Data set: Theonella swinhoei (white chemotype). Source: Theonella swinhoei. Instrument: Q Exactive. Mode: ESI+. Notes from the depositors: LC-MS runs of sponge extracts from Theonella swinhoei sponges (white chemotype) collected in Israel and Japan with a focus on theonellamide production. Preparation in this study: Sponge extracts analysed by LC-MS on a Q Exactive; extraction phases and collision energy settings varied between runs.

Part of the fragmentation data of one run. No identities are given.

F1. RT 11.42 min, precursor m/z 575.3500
ms2 = [(285.1122,73),(239.1280,90),(219.1016,311),(177.1127,183),(176.0790,95),(175.0755,1000),(173.0599,79),(167.0703,77),(165.0729,69),(133.0861,719)]

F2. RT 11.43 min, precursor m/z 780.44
ms2 = [(367.2115,874),(286.1153,261),(285.1120,1000),(257.1171,300),(241.0860,765),(239.1275,218),(225.0916,210),(219.1016,383),(197.0963,230),(175.0755,580)]

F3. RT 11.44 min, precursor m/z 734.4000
ms2 = [(287.1275,237),(285.1120,1000),(257.1172,263),(255.1382,333),(243.1015,458),(241.0860,760),(239.1281,207),(211.1482,210),(177.1127,223),(173.0598,316)]

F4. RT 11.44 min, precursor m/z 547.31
ms2 = [(281.1745,53),(239.1280,43),(220.1043,94),(219.1340,49),(219.1016,439),(177.1128,103),(176.0787,169),(175.0755,1000),(167.0705,58),(133.0861,431)]

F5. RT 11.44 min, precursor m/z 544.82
ms2 = [(285.1127,34),(239.1273,44),(220.1044,65),(219.1015,413),(177.1123,85),(176.0789,106),(175.0754,1000),(165.0728,40),(133.0861,322),(113.0601,361)]

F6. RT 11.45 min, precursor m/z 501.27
ms2 = [(285.1125,59),(219.1015,151),(177.1123,135),(176.0788,59),(175.0753,457),(165.0729,110),(133.0860,678),(114.0633,63),(113.0601,1000),(105.0339,389)]

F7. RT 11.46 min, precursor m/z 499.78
ms2 = [(285.1118,84),(219.1013,127),(197.0964,92),(177.1123,118),(175.0754,389),(165.0729,127),(143.0597,81),(133.0860,652),(113.0601,1000),(105.0339,362)]

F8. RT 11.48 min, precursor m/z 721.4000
ms2 = [(379.1749,154),(243.1016,175),(241.1432,220),(239.1274,258),(219.1351,129),(219.1017,769),(217.1223,146),(177.1124,234),(175.0755,1000),(173.0599,157)]

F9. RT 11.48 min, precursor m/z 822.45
ms2 = [(286.1152,184),(285.1120,1000),(269.1172,88),(257.1171,245),(242.0892,100),(241.0859,574),(225.0915,96),(223.0757,71),(197.0965,85),(195.0805,145)]

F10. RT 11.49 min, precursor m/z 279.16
ms2 = [(197.0108,31),(180.0025,62),(179.0001,1000),(177.0049,46),(160.9895,479),(150.0267,76),(149.0233,820),(136.9533,153),(118.9428,159),(113.0601,36)]

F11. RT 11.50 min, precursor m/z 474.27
ms2 = [(459.2586,1000),(281.1747,137),(219.1376,135),(219.1021,141),(177.1123,452),(175.0754,563),(167.0704,111),(133.0861,979),(113.0601,608),(105.0339,223)]

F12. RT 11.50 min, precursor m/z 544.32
ms2 = [(239.1271,91),(219.1012,433),(197.0957,79),(177.1127,154),(176.0789,115),(175.0753,1000),(167.0703,77),(165.0728,125),(133.0860,747),(113.0600,978)]

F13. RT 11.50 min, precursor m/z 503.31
ms2 = [(293.1386,139),(219.1021,111),(177.1126,197),(175.0754,326),(167.0701,127),(133.0860,972),(114.0633,94),(113.0600,1000),(106.0521,98),(105.0339,319)]

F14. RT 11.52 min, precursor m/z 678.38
ms2 = [(293.1391,68),(241.1432,71),(239.1275,70),(225.1119,76),(220.1046,109),(219.1015,685),(177.1123,84),(176.0787,133),(175.0754,1000),(173.0598,68)]

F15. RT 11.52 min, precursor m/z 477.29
ms2 = [(460.2610,191),(459.2585,659),(285.1119,99),(281.1744,109),(177.1121,330),(165.0727,141),(143.0598,105),(133.0860,1000),(113.0600,519),(105.0338,262)]

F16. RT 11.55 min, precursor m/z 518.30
ms2 = [(503.2840,477),(502.2722,337),(501.2690,878),(299.0614,481),(279.1584,137),(219.1017,185),(177.1123,248),(175.0754,700),(133.0860,1000),(113.0601,488)]

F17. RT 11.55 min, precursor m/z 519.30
ms2 = [(503.2835,470),(502.2724,250),(501.2690,730),(299.0614,347),(279.1583,142),(219.1015,182),(177.1122,257),(175.0753,560),(133.0860,1000),(113.0601,391)]

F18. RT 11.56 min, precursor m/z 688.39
ms2 = [(327.1589,136),(301.1433,142),(255.1377,369),(211.1481,220),(177.1124,129),(173.0597,196),(169.1010,118),(133.0860,657),(113.0600,1000),(105.0339,328)]

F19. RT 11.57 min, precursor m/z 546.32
ms2 = [(379.1749,121),(293.1385,158),(241.1430,81),(239.1275,126),(219.1015,201),(177.1126,251),(175.0755,459),(167.0703,109),(133.0860,876),(113.0601,1000)]

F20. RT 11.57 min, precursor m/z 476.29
ms2 = [(460.2619,281),(459.2585,930),(285.1118,151),(177.1122,431),(175.0754,181),(165.0728,229),(143.0597,170),(133.0860,1000),(113.0601,443),(105.0339,305)]

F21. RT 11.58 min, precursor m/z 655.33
ms2 = [(655.3298,1000),(636.3702,17),(241.1429,29),(239.1274,17),(197.1171,21),(177.1125,34),(176.0788,25),(175.0754,40),(173.0597,18),(167.0707,17)]

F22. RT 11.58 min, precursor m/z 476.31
ms2 = [(460.2620,261),(459.2587,907),(285.1118,185),(177.1122,412),(175.0754,175),(165.0729,261),(143.0598,158),(133.0860,1000),(113.0601,430),(105.0339,337)]

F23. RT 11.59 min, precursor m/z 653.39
ms2 = [(635.3631,79),(281.1753,71),(241.1442,88),(220.1049,268),(219.1357,74),(219.1018,393),(197.1176,76),(177.1122,108),(176.0788,480),(175.0755,1000)]

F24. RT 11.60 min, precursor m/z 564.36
ms2 = [(548.3147,157),(547.3103,481),(545.2953,302),(281.1740,136),(219.1375,123),(219.1017,257),(177.1123,310),(176.0789,135),(175.0754,781),(133.0860,1000)]

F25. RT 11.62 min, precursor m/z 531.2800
ms2 = [(379.1744,113),(285.1116,152),(241.0865,89),(240.1343,98),(239.1275,93),(177.1128,246),(167.0705,174),(165.0730,143),(133.0861,1000),(113.0601,931)]

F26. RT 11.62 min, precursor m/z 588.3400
ms2 = [(307.1543,137),(279.1587,272),(239.1275,200),(235.1326,201),(219.1015,508),(217.1220,292),(189.1273,167),(177.1122,208),(175.0754,1000),(133.0860,952)]

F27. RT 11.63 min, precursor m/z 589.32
ms2 = [(307.1542,160),(279.1587,227),(239.1270,166),(235.1329,201),(219.1016,355),(217.1223,236),(189.1274,155),(177.1125,204),(175.0754,758),(133.0860,1000)]

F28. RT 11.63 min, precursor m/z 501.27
ms2 = [(501.2696,150),(279.1590,193),(235.1326,164),(217.1220,128),(177.1121,179),(175.0755,212),(165.0729,137),(133.0860,1000),(113.0601,552),(105.0339,329)]

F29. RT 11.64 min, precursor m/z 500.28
ms2 = [(285.1117,244),(241.0856,222),(177.1122,223),(175.0753,171),(165.0728,453),(151.0754,179),(143.0597,252),(133.0860,1000),(113.0600,861),(105.0339,598)]

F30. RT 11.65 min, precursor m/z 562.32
ms2 = [(547.3103,547),(546.2988,215),(545.2955,613),(307.1539,115),(279.1586,137),(235.1328,111),(219.1017,289),(177.1122,337),(175.0753,872),(133.0859,1000)]

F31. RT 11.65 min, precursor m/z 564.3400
ms2 = [(548.3163,143),(547.3109,516),(546.2984,178),(545.2945,339),(281.1741,131),(241.1432,112),(219.1016,203),(177.1121,336),(175.0753,572),(133.0860,1000)]

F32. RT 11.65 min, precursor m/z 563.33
ms2 = [(548.3134,141),(547.3107,544),(546.2994,199),(545.2960,549),(281.1742,150),(279.1588,135),(219.1017,243),(177.1122,323),(175.0754,754),(133.0860,1000)]

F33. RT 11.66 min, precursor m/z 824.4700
ms2 = [(393.1901,293),(367.2116,276),(288.1310,179),(287.1277,897),(285.1120,194),(243.1015,1000),(219.1016,301),(215.1071,204),(175.0755,475),(171.1169,357)]

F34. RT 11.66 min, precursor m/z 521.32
ms2 = [(504.2880,191),(503.2842,601),(502.2726,151),(299.0617,175),(285.1119,206),(241.0857,141),(177.1123,221),(165.0728,277),(133.0860,1000),(113.0600,383)]

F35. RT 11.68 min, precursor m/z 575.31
ms2 = [(379.1753,102),(293.1378,119),(239.1272,108),(203.1068,104),(177.1126,274),(175.0750,99),(173.0599,97),(167.0702,125),(165.0724,153),(133.0860,1000)]

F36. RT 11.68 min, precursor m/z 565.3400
ms2 = [(548.3140,189),(547.3104,478),(546.3000,153),(285.1116,118),(281.1735,157),(241.1434,111),(219.1377,127),(177.1122,324),(165.0727,158),(133.0860,1000)]

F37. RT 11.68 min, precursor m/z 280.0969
ms2 = [(180.0026,69),(179.0001,991),(160.9895,438),(150.0267,105),(149.0233,1000),(136.9532,429),(118.9429,475),(113.0600,48),(90.9483,77),(57.0707,169)]

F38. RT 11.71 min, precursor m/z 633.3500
ms2 = [(307.1541,362),(279.1589,577),(239.1278,179),(235.1328,440),(219.1018,374),(217.1223,670),(189.1275,398),(177.1123,213),(175.0754,593),(133.0860,1000)]

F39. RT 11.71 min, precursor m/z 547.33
ms2 = [(293.1382,225),(281.1747,110),(279.1588,133),(249.1121,133),(235.1328,137),(217.1223,144),(177.1126,268),(175.0754,196),(167.0704,157),(133.0860,1000)]

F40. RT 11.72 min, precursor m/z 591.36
ms2 = [(293.1378,319),(279.1589,217),(265.1432,164),(249.1118,175),(235.1326,191),(217.1222,271),(189.1277,162),(177.1121,228),(175.0755,155),(133.0860,1000)]

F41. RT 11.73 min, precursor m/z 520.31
ms2 = [(504.2886,235),(503.2845,712),(285.1118,386),(241.0856,330),(177.1120,275),(165.0728,556),(151.0753,211),(143.0596,286),(133.0860,1000),(113.0600,349)]

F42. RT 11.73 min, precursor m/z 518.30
ms2 = [(503.2846,1000),(501.2687,236),(299.0613,309),(281.1746,196),(219.1373,107),(219.1020,104),(177.1122,226),(175.0753,346),(133.0860,894),(113.0600,455)]

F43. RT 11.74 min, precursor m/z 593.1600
ms2 = [(299.0608,119),(293.1381,427),(285.0094,243),(265.1432,206),(249.1122,196),(221.1181,131),(203.1066,152),(177.1121,251),(167.0703,121),(133.0860,1000)]

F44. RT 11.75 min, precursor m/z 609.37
ms2 = [(592.3406,148),(591.3340,410),(590.3244,287),(355.0701,191),(285.0097,165),(281.1733,172),(241.1433,157),(219.1382,156),(177.1121,213),(133.0860,1000)]

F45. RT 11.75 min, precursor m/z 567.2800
ms2 = [(567.2775,1000),(548.3121,139),(285.1110,286),(241.0860,176),(197.0957,132),(195.0803,152),(177.1121,235),(165.0727,446),(151.0755,148),(133.0860,906)]

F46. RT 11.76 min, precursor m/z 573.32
ms2 = [(379.1749,148),(293.1383,154),(285.1116,315),(241.0857,210),(203.1067,115),(177.1125,267),(167.0704,114),(165.0728,310),(143.0597,127),(133.0860,1000)]

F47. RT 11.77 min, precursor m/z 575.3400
ms2 = [(285.1117,308),(257.1169,118),(241.0859,234),(203.1065,115),(195.0806,137),(177.1125,252),(165.0728,349),(151.0755,119),(143.0597,124),(133.0860,1000)]

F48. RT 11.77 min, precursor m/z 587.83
ms2 = [(285.1117,205),(279.1590,328),(235.1327,239),(217.1222,284),(197.0963,254),(189.1275,185),(177.1124,244),(175.0754,238),(165.0729,277),(133.0860,1000)]

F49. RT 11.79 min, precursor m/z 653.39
ms2 = [(636.3688,556),(635.3606,981),(634.3514,687),(309.1693,414),(281.1743,884),(241.1436,604),(219.1381,848),(197.1170,518),(177.1125,1000),(175.0754,542)]

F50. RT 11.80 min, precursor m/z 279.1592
ms2 = [(180.0026,66),(179.0001,981),(177.0049,49),(160.9894,503),(150.0266,96),(149.0233,1000),(136.9532,433),(118.9428,433),(90.9482,70),(57.0707,173)]

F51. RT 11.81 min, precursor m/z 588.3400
ms2 = [(285.1120,352),(241.0860,248),(197.0966,201),(195.0803,176),(177.1124,232),(175.0756,224),(165.0728,508),(151.0754,217),(143.0597,165),(133.0860,1000)]

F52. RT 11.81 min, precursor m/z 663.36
ms2 = [(239.1280,82),(203.1068,107),(177.1124,99),(175.1119,69),(175.0757,68),(173.0598,73),(167.0706,74),(133.0860,657),(113.0601,1000),(105.0339,189)]

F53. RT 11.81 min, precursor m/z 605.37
ms2 = [(590.3251,250),(589.3217,726),(307.1536,254),(279.1589,271),(235.1327,183),(219.1015,276),(217.1219,204),(177.1122,279),(175.0754,686),(133.0860,1000)]

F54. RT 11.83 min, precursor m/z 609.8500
ms2 = [(592.3409,149),(591.3365,458),(355.0701,190),(285.1114,170),(285.0094,151),(281.1747,233),(219.1382,208),(177.1124,276),(165.0729,242),(133.0860,1000)]

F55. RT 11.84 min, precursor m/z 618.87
ms2 = [(317.2111,117),(293.1382,140),(285.1118,213),(241.0858,160),(239.1273,120),(203.1068,139),(177.1122,268),(167.0705,137),(165.0729,222),(133.0860,1000)]

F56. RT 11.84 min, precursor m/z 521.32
ms2 = [(504.2881,335),(503.2850,937),(299.0616,170),(281.1741,191),(243.1013,108),(219.1377,148),(177.1121,242),(165.0728,142),(133.0860,1000),(113.0601,460)]

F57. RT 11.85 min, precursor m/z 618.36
ms2 = [(285.1122,299),(257.1168,116),(241.0860,222),(240.1354,111),(195.0806,144),(177.1124,308),(165.0728,370),(151.0754,144),(149.0597,108),(133.0860,1000)]

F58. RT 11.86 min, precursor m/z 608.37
ms2 = [(592.3414,243),(591.3373,520),(285.1119,197),(281.1744,258),(241.0860,128),(219.1378,212),(177.1122,294),(175.0753,196),(165.0728,258),(133.0860,1000)]

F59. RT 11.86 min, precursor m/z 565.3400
ms2 = [(548.3146,311),(547.3115,886),(415.2315,129),(285.1119,213),(281.1747,291),(241.0862,145),(219.1379,220),(177.1122,357),(165.0728,274),(133.0860,1000)]

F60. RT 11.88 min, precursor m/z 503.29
ms2 = [(281.1741,127),(243.1015,123),(219.1377,110),(177.1125,132),(175.0755,126),(167.0702,90),(166.0807,175),(133.0860,799),(113.0600,1000),(105.0340,244)]

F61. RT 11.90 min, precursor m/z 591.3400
ms2 = [(285.0093,191),(281.1745,358),(239.1273,129),(237.1482,163),(219.1379,354),(209.1535,147),(191.1428,164),(177.1127,226),(175.0755,149),(133.0860,1000)]

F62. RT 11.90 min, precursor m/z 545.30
ms2 = [(281.1747,344),(243.1015,158),(219.1380,311),(209.1537,148),(191.1430,145),(177.1124,242),(175.0753,139),(166.0807,143),(133.0860,890),(113.0601,1000)]

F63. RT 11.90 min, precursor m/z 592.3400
ms2 = [(355.0701,146),(285.0092,281),(281.1744,526),(237.1483,194),(219.1379,514),(209.1535,229),(191.1431,250),(177.1126,240),(163.1481,155),(133.0860,1000)]

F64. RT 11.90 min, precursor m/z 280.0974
ms2 = [(180.0026,48),(179.0002,656),(160.9895,287),(150.0267,102),(149.0234,1000),(136.9533,289),(118.9429,293),(113.0601,45),(90.9483,51),(57.0707,167)]

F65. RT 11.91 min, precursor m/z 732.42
ms2 = [(345.1692,360),(327.1591,438),(301.1435,415),(255.1378,1000),(237.1277,278),(211.1481,498),(209.1328,283),(177.1122,269),(173.0598,396),(169.1011,237)]

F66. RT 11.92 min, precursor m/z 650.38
ms2 = [(635.3631,1000),(309.1690,313),(281.1745,624),(241.1429,256),(239.1276,264),(237.1485,213),(219.1377,498),(219.1022,332),(177.1123,449),(175.0754,659)]

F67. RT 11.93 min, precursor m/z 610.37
ms2 = [(592.3398,272),(591.3372,562),(309.1688,166),(285.1118,140),(281.1744,330),(237.1483,140),(219.1380,289),(177.1122,262),(165.0728,176),(133.0860,1000)]

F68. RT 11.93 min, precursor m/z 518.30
ms2 = [(503.2846,987),(344.9763,132),(299.0615,466),(281.1741,153),(219.1377,118),(219.1018,136),(177.1122,230),(175.0754,491),(133.0860,1000),(113.0600,725)]

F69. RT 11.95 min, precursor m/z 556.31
ms2 = [(255.1379,561),(243.1015,332),(215.1068,180),(209.1332,174),(177.1124,249),(173.0597,179),(171.1169,159),(166.0806,228),(165.0728,150),(133.0861,1000)]

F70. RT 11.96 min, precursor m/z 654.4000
ms2 = [(636.3668,461),(635.3629,1000),(327.1767,234),(309.1692,403),(281.1747,846),(237.1486,334),(219.1381,845),(209.1536,311),(191.1430,288),(177.1124,601)]

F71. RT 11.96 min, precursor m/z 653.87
ms2 = [(635.3628,134),(309.1687,114),(281.1745,310),(219.1379,322),(209.1533,111),(191.1429,97),(177.1122,213),(133.0860,1000),(113.0600,794),(105.0339,137)]

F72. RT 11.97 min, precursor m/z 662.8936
ms2 = [(285.1120,110),(241.0860,85),(195.0806,79),(177.1124,145),(173.0598,97),(165.0729,167),(151.0754,91),(133.0860,779),(113.0601,1000),(105.0339,336)]

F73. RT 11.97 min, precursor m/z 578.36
ms2 = [(368.2146,185),(367.2114,794),(323.1857,561),(295.1919,183),(277.1797,381),(243.1016,251),(177.1125,234),(166.0806,207),(165.0729,194),(133.0860,1000)]

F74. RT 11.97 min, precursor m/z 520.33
ms2 = [(504.2889,152),(503.2848,509),(344.9762,131),(300.0616,151),(299.0613,505),(177.1124,241),(175.0754,345),(167.0554,144),(133.0860,1000),(113.0600,785)]

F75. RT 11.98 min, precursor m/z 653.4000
ms2 = [(636.3671,477),(635.3640,1000),(415.2321,306),(309.1700,416),(281.1745,833),(237.1482,279),(219.1380,728),(209.1535,247),(191.1431,207),(177.1122,562)]

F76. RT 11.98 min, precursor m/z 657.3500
ms2 = [(657.3456,1000),(655.3314,81),(241.1231,92),(227.2006,145),(197.0964,124),(177.1125,79),(169.1009,92),(133.0860,452),(113.0601,776),(105.0339,148)]

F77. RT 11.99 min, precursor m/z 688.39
ms2 = [(327.1591,136),(301.1434,161),(255.1378,437),(211.1482,234),(209.1328,151),(177.1122,136),(173.0598,185),(133.0861,720),(113.0601,1000),(105.0339,344)]

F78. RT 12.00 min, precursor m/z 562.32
ms2 = [(547.3112,1000),(459.2572,89),(415.2321,116),(327.1798,88),(309.1687,106),(281.1744,216),(219.1378,178),(177.1122,265),(175.0754,181),(133.0860,666)]

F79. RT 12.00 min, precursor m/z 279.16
ms2 = [(197.0107,34),(180.0025,62),(179.0001,1000),(177.0051,54),(160.9895,487),(150.0266,72),(149.0233,776),(136.9532,160),(118.9428,158),(113.0600,38)]

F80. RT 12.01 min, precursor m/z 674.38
ms2 = [(287.1277,451),(285.1118,362),(243.1015,232),(241.1230,865),(227.2006,250),(197.0965,1000),(177.1124,411),(173.0599,354),(169.1011,418),(165.0729,353)]

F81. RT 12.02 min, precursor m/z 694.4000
ms2 = [(679.3901,1000),(459.2590,293),(415.2318,325),(309.1688,454),(281.1744,942),(241.1430,280),(237.1484,357),(219.1378,839),(177.1122,526),(175.0754,407)]

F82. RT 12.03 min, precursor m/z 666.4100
ms2 = [(368.2149,241),(367.2117,1000),(359.0283,356),(323.1873,393),(295.1923,191),(277.1800,376),(259.1700,126),(241.1431,187),(239.1285,155),(177.1125,167)]

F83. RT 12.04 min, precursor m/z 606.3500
ms2 = [(591.3373,1000),(459.2588,167),(415.2317,162),(309.1682,163),(281.1744,373),(237.1481,141),(219.1380,309),(177.1123,273),(175.0754,136),(133.0860,859)]

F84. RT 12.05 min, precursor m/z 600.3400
ms2 = [(327.1593,225),(301.1431,222),(255.1379,846),(243.1016,219),(211.1486,188),(209.1330,259),(177.1120,306),(173.0596,172),(166.0810,167),(133.0861,1000)]

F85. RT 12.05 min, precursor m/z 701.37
ms2 = [(701.3712,1000),(699.3563,64),(241.1228,71),(227.2004,98),(197.0963,84),(177.1122,72),(133.0860,399),(114.0633,59),(113.0600,703),(105.0339,128)]

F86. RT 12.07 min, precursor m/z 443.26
ms2 = [(359.0281,1000),(342.9969,159),(243.1013,349),(215.1067,164),(177.1122,215),(175.0753,186),(167.0556,395),(133.0860,832),(113.0600,976),(105.0339,632)]

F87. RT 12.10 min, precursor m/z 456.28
ms2 = [(243.1014,254),(215.1067,97),(177.1122,112),(175.0754,174),(171.1168,92),(166.0807,165),(144.0676,84),(133.0860,504),(113.0601,1000),(105.0339,431)]

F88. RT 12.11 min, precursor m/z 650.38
ms2 = [(635.3638,1000),(503.2860,199),(459.2585,209),(309.1689,244),(281.1743,547),(239.1274,183),(219.1380,416),(209.1536,199),(177.1123,360),(175.0755,257)]

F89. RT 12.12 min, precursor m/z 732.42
ms2 = [(327.1593,135),(301.1434,151),(255.1377,496),(237.1275,132),(211.1481,256),(209.1326,191),(173.0597,211),(133.0860,698),(113.0600,1000),(105.0339,319)]

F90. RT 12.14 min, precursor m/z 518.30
ms2 = [(344.9762,217),(300.0621,207),(299.0616,841),(177.1124,153),(175.0754,425),(167.0700,221),(167.0551,220),(149.0448,138),(133.0860,727),(113.0601,1000)]

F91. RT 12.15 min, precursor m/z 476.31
ms2 = [(243.1015,316),(215.1068,119),(177.1124,230),(175.0755,167),(167.0702,150),(166.0808,242),(165.0728,164),(133.0861,1000),(113.0601,960),(105.0340,569)]

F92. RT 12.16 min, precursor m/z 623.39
ms2 = [(368.2149,268),(367.2115,1000),(324.1890,144),(323.1855,602),(305.1757,102),(295.1907,279),(278.1834,103),(277.1798,477),(259.1691,154),(133.0861,334)]

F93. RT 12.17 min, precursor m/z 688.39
ms2 = [(327.1594,144),(301.1436,150),(255.1379,546),(237.1278,136),(211.1482,227),(209.1327,219),(173.0598,172),(133.0861,655),(113.0601,1000),(105.0339,290)]

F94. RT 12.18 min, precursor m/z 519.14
ms2 = [(344.9762,213),(300.0621,220),(299.0616,805),(197.1172,161),(177.1124,199),(175.0755,411),(167.0703,210),(167.0555,236),(133.0861,824),(113.0601,1000)]

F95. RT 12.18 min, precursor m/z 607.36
ms2 = [(591.3378,491),(367.2114,682),(323.1861,265),(277.1799,492),(241.1431,297),(239.1274,256),(197.1171,203),(177.1124,279),(175.0755,386),(133.0861,1000)]

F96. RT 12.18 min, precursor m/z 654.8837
ms2 = [(281.1744,65),(241.1428,92),(219.1378,89),(197.1173,83),(177.1124,94),(173.0599,78),(133.0860,583),(114.0633,73),(113.0601,1000),(105.0340,130)]

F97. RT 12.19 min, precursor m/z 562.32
ms2 = [(547.3118,356),(367.2121,214),(241.1430,196),(239.1277,174),(219.1019,197),(197.1172,183),(177.1124,269),(175.0754,602),(167.0703,189),(133.0860,1000)]

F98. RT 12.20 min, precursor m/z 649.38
ms2 = [(367.2112,1000),(323.1853,336),(277.1797,533),(259.1691,250),(241.1425,251),(239.1275,551),(225.1119,380),(219.1015,340),(177.1124,262),(175.0754,809)]

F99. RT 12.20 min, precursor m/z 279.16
ms2 = [(197.0108,31),(180.0026,62),(179.0002,1000),(177.0051,47),(160.9895,437),(150.0267,69),(149.0234,742),(136.9533,151),(118.9429,149),(113.0600,36)]

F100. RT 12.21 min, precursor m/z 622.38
ms2 = [(368.2145,248),(367.2112,1000),(324.1884,111),(323.1852,546),(305.1750,96),(295.1904,236),(278.1828,85),(277.1797,415),(259.1689,121),(133.0860,254)]
